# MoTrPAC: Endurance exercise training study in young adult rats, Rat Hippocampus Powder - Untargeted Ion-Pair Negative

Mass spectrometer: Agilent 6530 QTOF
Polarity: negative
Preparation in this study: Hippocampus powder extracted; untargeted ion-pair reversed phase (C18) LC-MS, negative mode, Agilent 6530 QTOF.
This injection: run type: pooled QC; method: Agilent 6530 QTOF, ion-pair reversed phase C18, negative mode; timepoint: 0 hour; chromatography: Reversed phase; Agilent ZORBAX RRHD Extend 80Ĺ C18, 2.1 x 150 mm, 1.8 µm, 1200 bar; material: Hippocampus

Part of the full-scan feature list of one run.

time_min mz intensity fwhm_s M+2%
1.02 1084.993 4.3e3 7 -
1.04 936.958 9.5e3 9 -
1.04 854.952 9.2e3 9 -
1.04 674.965 8.6e3 10 -
1.04 829.023 8.5e3 9 -
1.04 952.932 6.5e3 7 -
1.04 772.945 6.5e3 7 -
1.04 1036.935 5.8e3 7 -
1.04 840.976 5.6e3 9 -
1.04 938.956 5.4e3 7 -
1.04 870.927 5.2e3 7 -
1.04 1198.944 4.1e3 7 -
1.06 1132.921 5.4e3 9 -
1.06 1050.917 4.7e3 12 -
1.09 1188.896 1.5e4 9 -
1.09 1060.958 5.0e3 7 -
1.11 630.927 6.0e4 8 -
1.11 1072.907 4.7e4 8 -
1.11 532.946 4.2e4 9 -
1.11 812.913 3.7e4 8 20
1.11 616.952 3.1e4 9 -
1.11 1170.888 3.0e4 8 -
1.11 1154.914 3.0e4 9 -
1.11 156.997 3.0e4 8 -
1.11 1090.881 2.3e4 8 -
1.11 1172.888 2.2e4 8 -
1.11 960.950 2.1e4 9 -
1.11 1156.914 2.0e4 9 -
1.11 1008.876 2.0e4 8 -
1.11 924.869 1.9e4 8 -
1.11 1186.863 1.8e4 8 -
1.11 811.918 1.6e4 9 -
1.11 1057.936 1.4e4 9 -
1.11 909.897 1.2e4 8 -
1.11 534.945 1.2e4 9 -
1.11 744.882 1.1e4 8 -
1.11 1022.851 1.0e4 8 -
1.11 895.923 9.5e3 9 -
1.11 420.990 9.4e3 9 -
1.11 729.911 9.0e3 9 -
1.11 1007.880 8.9e3 8 -
1.11 977.928 8.6e3 8 -
1.11 1041.959 8.5e3 9 -
1.11 994.901 8.4e3 8 -
1.11 1075.912 7.7e3 9 -
1.11 699.962 7.5e3 9 -
1.11 715.935 7.3e3 9 -
1.11 911.898 7.2e3 8 -
1.11 648.901 7.0e3 8 -
1.11 842.865 6.7e3 8 -
1.11 1105.859 6.2e3 7 -
1.11 1059.935 6.0e3 9 -
1.11 452.939 5.9e3 8 -
1.11 732.908 5.7e3 8 -
1.11 830.886 5.6e3 8 -
1.11 1124.960 5.4e3 11 -
1.11 880.946 5.4e3 9 -
1.11 782.967 5.3e3 9 -
1.11 1007.934 5.2e3 8 -
1.11 731.909 5.0e3 8 -
1.11 1195.913 4.8e3 10 -
1.11 634.926 4.3e3 8 -
1.12 59.017 1.2e4 6 -
1.12 1122.920 1.1e4 7 -
1.12 1106.940 8.8e3 7 -
1.12 1113.919 6.1e3 7 -
1.12 1107.883 4.1e3 7 -
1.14 141.023 9.5e4 10 -
1.14 336.984 3.3e4 9 -
1.14 403.016 3.2e4 9 10
1.14 942.977 2.5e4 9 -
1.14 305.035 1.9e4 9 -
1.14 599.981 1.4e4 9 -
1.14 1122.962 1.3e4 11 -
1.14 1139.940 1.1e4 9 35
1.14 763.993 9.9e3 11 -
1.14 517.975 8.8e3 9 -
1.14 502.997 7.6e3 12 -
1.14 781.967 5.9e3 9 -
1.14 1189.868 5.4e3 7 -
1.14 322.014 5.2e3 9 -
1.14 1026.980 5.2e3 9 -
1.14 1025.984 4.7e3 9 -
1.14 601.981 4.4e3 12 -
1.14 1064.923 4.3e3 8 -
1.14 1131.914 4.2e3 6 -
1.14 962.952 4.2e3 9 -
1.16 1024.937 1.1e4 7 -
1.21 359.158 5.8e3 3 -
1.22 145.062 4.3e4 3 -
1.22 214.049 1.2e4 4 -
1.22 659.268 7.0e3 3 -
1.22 471.152 6.5e3 4 -
1.22 325.125 4.7e3 3 -
1.24 381.111 5.2e4 5 6
1.24 402.165 2.2e4 4 -
1.24 410.128 5.3e3 4 -
1.26 631.139 4.1e4 4 -
1.26 756.154 3.7e4 4 -
1.26 499.052 3.6e4 5 21
1.26 874.096 3.4e4 4 -
1.26 749.082 3.4e4 4 -
1.26 881.168 3.3e4 4 -
1.26 1131.198 3.0e4 4 -
1.26 1006.183 2.8e4 4 -
1.26 624.067 2.3e4 4 -
1.26 506.124 1.7e4 7 -
1.26 964.137 1.6e4 4 -
1.26 589.093 1.2e4 4 -
1.26 1096.224 9.7e3 4 -
1.26 714.108 9.7e3 4 -
1.26 883.166 9.6e3 4 -
1.26 721.180 9.5e3 4 -
1.26 758.153 9.5e3 4 -
1.26 633.138 6.1e3 4 -
1.27 249.022 8.1e4 5 11
1.27 630.121 3.7e4 4 -
1.27 762.208 1.8e4 4 -
1.27 79.958 7.6e3 9 -
1.27 374.037 5.0e3 4 -
1.29 636.176 3.7e4 4 -
1.29 505.106 3.3e4 4 -
1.29 892.260 2.4e4 3 -
1.29 637.192 2.2e4 4 -
1.29 886.205 1.9e4 3 -
1.29 761.191 1.4e4 4 -
1.29 768.262 1.2e4 4 -
1.29 643.249 1.0e4 5 -
1.29 380.092 8.9e3 6 -
1.29 1154.399 7.5e3 3 -
1.29 1023.327 7.4e3 3 -
1.29 595.147 6.6e3 4 -
1.29 1024.344 5.8e3 3 -
1.29 726.216 4.8e3 3 -
1.29 1030.394 4.8e3 4 -
1.29 339.064 4.7e3 6 -
1.31 124.008 7.9e4 9 5
1.31 511.161 2.8e4 5 -
1.31 773.300 2.2e4 4 -
1.31 905.384 1.8e4 5 -
1.31 898.314 1.5e4 4 26
1.31 1160.453 1.3e4 4 40
1.31 767.245 1.0e4 4 -
1.31 286.061 6.4e3 5 -
1.32 779.355 1.3e5 5 11
1.32 1172.562 5.5e4 5 23
1.32 648.285 3.4e4 5 11
1.32 386.147 2.3e4 5 -
1.32 517.216 2.1e4 5 8
1.32 904.370 1.7e4 4 -
1.32 910.424 1.3e4 5 -
1.32 1166.509 1.1e4 4 30
1.32 255.077 1.1e4 5 -
1.32 387.164 9.8e3 6 -
1.32 642.230 8.1e3 6 -
1.32 1035.438 7.3e3 5 31
1.32 1041.493 5.0e3 5 -
1.32 1047.548 4.5e3 4 -
1.34 654.340 2.3e4 5 -
1.34 1178.616 2.2e4 5 20
1.34 785.409 1.9e4 5 10
1.34 392.202 1.6e4 5 -
1.34 130.063 1.4e4 6 -
1.34 523.271 9.8e3 5 -
1.34 88.041 9.6e3 5 -
1.34 261.131 8.8e3 4 -
1.34 916.477 7.3e3 5 -
1.36 851.400 7.0e3 4 -
1.36 595.316 4.5e3 4 -
1.36 857.454 4.1e3 4 -
1.37 575.267 5.2e3 3 -
1.39 847.357 4.7e3 3 -
1.41 585.216 8.7e3 4 -
1.41 726.236 5.0e3 4 -
1.41 637.213 4.1e3 5 -
1.42 736.186 9.2e3 5 7
1.42 323.078 7.4e3 13 -
1.42 595.167 5.9e3 4 -
1.44 281.031 1.4e4 16 -
1.44 140.012 9.7e3 18 -
1.44 877.205 5.1e3 5 -
1.49 788.182 6.2e3 11 -
1.49 929.200 5.9e3 8 -
1.51 909.136 5.3e3 11 11
1.51 768.117 5.0e3 13 -
1.51 1070.220 4.8e3 9 -
1.52 464.097 1.2e4 14 -
1.52 887.154 7.9e3 12 12
1.52 1169.191 4.2e3 12 -
1.54 605.116 1.5e4 13 -
1.54 746.136 4.2e3 11 12
1.56 1028.172 6.5e3 13 -
1.56 704.088 4.6e3 14 -
1.56 1050.154 4.6e3 13 -
1.56 1191.172 4.4e3 13 -
1.57 845.107 7.7e3 13 -
1.59 444.032 5.7e3 17 -
1.61 303.013 4.3e3 17 -
1.61 867.089 4.1e3 12 -
1.64 980.016 2.0e5 4 5
1.64 982.994 1.5e4 4 -
1.64 1037.931 1.4e4 8 12
1.64 955.972 8.8e3 3 -
1.64 1051.946 4.9e3 4 -
1.64 1165.994 4.6e3 5 -
1.97 135.032 6.3e3 14 -
2.02 234.957 5.1e3 7 -
2.16 180.067 5.0e3 9 -
2.22 151.026 1.4e4 16 -
2.34 289.184 5.8e3 9 -
2.35 595.339 4.2e3 7 -
2.37 374.157 2.4e4 9 -
2.37 396.139 7.5e3 11 -
2.37 436.244 6.5e3 8 -
2.37 442.263 6.0e3 8 -
2.39 243.062 2.8e4 11 -
2.39 380.177 1.8e4 9 -
2.40 402.159 6.4e3 11 -
2.42 487.131 1.9e4 11 -
2.42 116.929 1.2e4 35 -
3.54 557.136 5.2e3 5 -
3.55 535.154 2.1e4 6 -
3.55 267.074 1.3e4 6 -
3.55 116.929 8.2e3 8 -
3.59 436.108 5.4e3 5 -
3.64 366.999 8.7e3 13 13
3.70 414.127 9.1e3 16 -
3.72 183.971 2.3e4 19 5
3.72 215.961 9.2e3 20 -
3.74 201.982 4.9e3 18 -
3.75 146.046 7.7e4 11 -
3.77 102.057 1.1e4 9 -
3.77 331.046 7.0e3 21 -
3.77 115.921 6.7e3 19 -
3.77 128.036 4.9e3 10 -
3.79 132.924 7.6e3 19 -
3.80 99.926 6.3e3 17 -
3.85 245.971 1.8e4 22 -
4.10 116.929 4.5e3 6 -
4.25 143.976 6.8e3 9 -
4.25 132.030 5.5e3 13 -
4.27 115.921 1.8e4 9 -
4.27 99.926 8.2e3 9 -
4.27 125.965 5.1e3 9 -
4.28 231.956 1.1e4 10 8
4.28 132.924 9.2e3 10 -
4.68 116.929 5.7e3 26 -
4.68 158.939 4.8e3 46 -
4.93 605.036 4.5e3 15 -
4.95 428.027 4.1e3 15 -
4.97 547.122 1.4e4 13 6
4.98 487.101 1.4e4 13 5
5.32 445.053 1.4e4 12 4
5.46 547.084 4.1e4 5 5
5.46 273.039 3.3e4 5 2
5.46 843.110 1.1e4 5 13
5.48 569.066 6.8e3 6 -
5.48 599.996 4.7e3 6 -
5.48 372.964 4.1e3 7 -
5.63 586.098 9.3e3 9 -
5.63 511.028 7.5e3 9 -
5.63 135.030 5.0e3 8 -
5.65 533.186 1.9e4 7 5
5.65 1087.324 6.2e3 7 24
5.65 523.029 4.5e3 5 -
5.66 440.106 3.5e4 8 5
5.66 134.048 1.2e4 8 -
5.66 173.009 6.8e3 8 -
5.66 587.102 6.2e3 7 35
5.66 266.089 5.5e3 6 -
5.66 326.111 5.1e3 8 -
5.68 980.017 2.9e5 4 4
5.68 955.972 1.3e4 4 36
5.68 1023.977 1.2e4 11 -
5.68 1040.037 1.2e4 5 -
5.68 982.996 9.4e3 4 -
5.68 966.001 4.2e3 4 -
5.80 500.126 3.1e4 4 6
5.80 191.020 2.4e4 7 2
5.80 308.099 2.3e4 5 -
5.80 518.136 1.3e4 4 -
5.80 209.030 1.3e4 6 -
5.80 617.205 1.1e4 4 -
5.80 147.030 9.0e3 6 -
5.80 129.020 7.4e3 10 -
5.80 401.057 4.2e3 8 -
5.81 245.044 1.4e4 4 -
5.81 554.149 1.2e4 4 -
5.81 625.139 9.4e3 4 -
5.81 87.009 6.4e3 8 -
5.81 316.034 6.0e3 4 -
5.83 607.129 1.3e4 4 -
5.85 298.024 2.6e4 4 -
5.85 296.008 1.1e4 4 -
5.85 242.034 1.0e4 4 -
5.85 406.075 5.8e3 4 -
5.86 582.068 4.3e3 6 -
5.90 194.947 4.6e4 8 -
5.90 96.970 3.4e4 7 -
5.90 292.923 2.5e4 7 -
5.90 176.936 1.8e4 7 -
5.90 390.901 1.6e4 9 -
5.90 78.960 1.0e4 8 -
5.90 586.854 6.3e3 6 -
5.91 488.877 1.1e4 7 -
5.93 412.882 5.7e3 11 -
5.96 526.824 5.2e3 17 -
5.96 722.988 5.0e3 8 -
6.01 842.737 4.2e3 12 -
6.03 955.972 1.5e4 25 -
6.03 624.801 5.1e3 14 -
6.03 630.818 4.4e3 12 -
6.08 744.760 5.5e3 13 -
6.08 532.842 4.2e3 13 -
6.10 136.892 1.2e4 16 -
6.10 135.895 4.6e3 18 -
6.13 134.895 3.4e4 16 -
6.23 957.970 5.2e3 26 -
6.30 259.023 4.4e3 10 -
6.31 519.053 1.7e4 7 5
6.31 801.063 5.8e3 7 -
6.31 639.011 4.5e3 9 -
6.46 1010.027 1.2e4 16 -
6.68 270.932 5.3e3 19 -
6.71 171.007 1.5e4 10 -
6.71 431.036 4.2e3 8 -
6.71 515.034 4.1e3 7 -
6.73 343.021 3.0e4 6 -
6.73 537.016 2.2e4 7 5
6.73 709.030 1.1e4 6 8
6.73 903.025 8.1e3 6 10
6.73 731.012 7.6e3 7 -
6.73 365.003 6.8e3 9 -
6.73 1097.020 4.1e3 6 15
6.75 558.998 5.8e3 9 -
6.80 482.103 9.8e3 9 15
6.86 478.090 7.8e3 6 -
6.86 500.072 5.1e3 5 -
6.90 306.077 1.0e4 8 -
6.90 166.018 7.8e3 8 -
6.95 596.902 4.6e3 9 -
6.96 1031.987 6.0e3 11 -
6.96 484.910 4.6e3 9 -
6.96 490.927 4.4e3 12 -
6.98 244.960 4.8e3 9 -
7.03 110.986 5.2e3 14 -
7.16 796.076 1.8e4 9 8
7.18 774.095 9.4e4 7 7
7.18 834.115 6.3e3 8 -
7.18 906.136 4.5e3 7 -
7.19 662.102 3.1e5 8 6
7.19 540.054 1.9e5 8 5
7.19 993.657 4.5e4 7 -
7.19 762.027 9.6e3 9 21
7.19 662.603 7.9e3 9 -
7.21 760.078 3.7e4 9 11
7.21 1004.648 8.4e3 8 -
7.21 562.036 7.7e3 9 -
7.21 698.078 4.2e3 9 -
7.23 744.105 2.1e4 10 7
7.23 684.084 1.7e4 10 13
7.24 196.029 7.0e3 5 -
7.24 644.039 5.4e3 10 -
7.24 782.060 4.5e3 12 -
7.28 725.097 9.0e3 12 9
7.28 747.081 5.1e3 7 -
7.28 322.045 4.2e3 10 -
7.29 985.154 3.5e4 6 11
7.29 922.131 1.8e4 7 15
7.31 1007.135 1.4e4 7 16
7.33 582.074 8.1e3 7 -
7.33 944.113 6.9e3 7 13
7.33 645.095 5.6e3 8 -
7.34 519.053 4.7e3 7 -
7.39 146.967 7.4e3 14 -
7.49 459.031 4.9e3 6 -
7.49 229.012 4.6e3 9 -
7.51 601.107 5.2e3 8 -
7.51 281.081 4.5e3 5 -
7.51 481.010 4.2e3 7 -
7.54 550.112 4.9e3 6 -
7.71 325.015 8.1e3 8 14
7.73 585.044 6.7e3 8 -
7.73 607.027 4.9e3 7 -
7.74 519.052 1.0e4 7 -
7.74 259.023 6.2e3 7 -
7.86 583.058 2.0e4 7 -
7.86 345.011 6.1e3 7 -
7.86 605.041 4.6e3 8 -
7.88 669.046 2.2e4 7 -
7.88 323.029 1.5e4 7 -
7.88 449.058 6.7e3 7 -
7.88 422.955 6.2e3 7 -
7.88 929.075 5.2e3 7 -
7.88 951.059 5.0e3 7 -
7.89 647.065 1.5e5 6 7
7.89 971.099 1.9e4 6 21
7.89 993.081 1.7e4 6 16
7.89 1015.063 1.1e4 6 17
7.89 408.007 8.3e3 7 -
